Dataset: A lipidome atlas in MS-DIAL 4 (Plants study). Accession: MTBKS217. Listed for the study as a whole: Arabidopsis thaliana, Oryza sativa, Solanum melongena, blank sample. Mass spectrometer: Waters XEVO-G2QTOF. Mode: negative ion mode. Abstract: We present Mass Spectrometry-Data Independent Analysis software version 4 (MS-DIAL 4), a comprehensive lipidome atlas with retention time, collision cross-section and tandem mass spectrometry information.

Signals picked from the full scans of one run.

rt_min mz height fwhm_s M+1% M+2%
6.45 870.645 1.7e3 7 - -
6.45 911.702 1.4e3 4 46 18
6.45 695.469 1.1e3 4 47 -
6.45 875.682 8.9e2 5 - -
6.48 1005.764 1.0e4 5 69 24
6.48 1041.752 8.3e2 4 48 -
6.49 738.664 5.9e3 5 50 17
6.49 728.637 1.5e3 5 65 46
6.49 769.676 1.1e3 10 - -
6.49 882.656 8.6e2 11 - -
6.50 852.641 2.1e3 4 51 -
6.50 1011.768 1.0e3 6 65 28
6.54 942.719 1.6e3 5 43 -
6.54 854.667 3.9e3 5 57 19
6.54 875.676 1.2e3 1 - -
6.56 672.597 3.8e3 5 54 18
6.56 1031.781 3.5e3 7 76 32
6.56 873.684 1.7e3 7 66 -
6.56 626.593 1.6e3 4 45 -
6.57 875.665 1.2e3 3 60 -
6.57 1444.932 9.6e2 2 - -
6.58 885.686 6.3e3 5 66 -
6.59 1444.953 1.1e3 5 - -
6.63 545.497 2.5e4 6 38 8
6.63 705.480 2.0e3 5 53 -
6.64 706.475 8.8e2 5 - -
6.66 1443.929 1.4e3 10 - -
6.66 740.682 1.1e3 5 72 -
6.67 1057.797 1.5e3 8 83 62
6.68 869.694 8.3e2 8 - -
6.71 887.703 1.3e4 6 62 20
6.71 877.672 2.1e3 6 68 -
6.74 782.694 1.3e3 7 72 -
6.74 904.694 1.1e3 7 66 19
6.74 879.673 1.0e3 6 - -
6.75 913.723 9.9e2 3 - -
6.76 752.682 8.7e2 9 - -
6.77 868.684 1.4e3 10 - -
6.78 100.934 3.3e3 100 13 -
6.78 1007.780 2.8e3 4 63 -
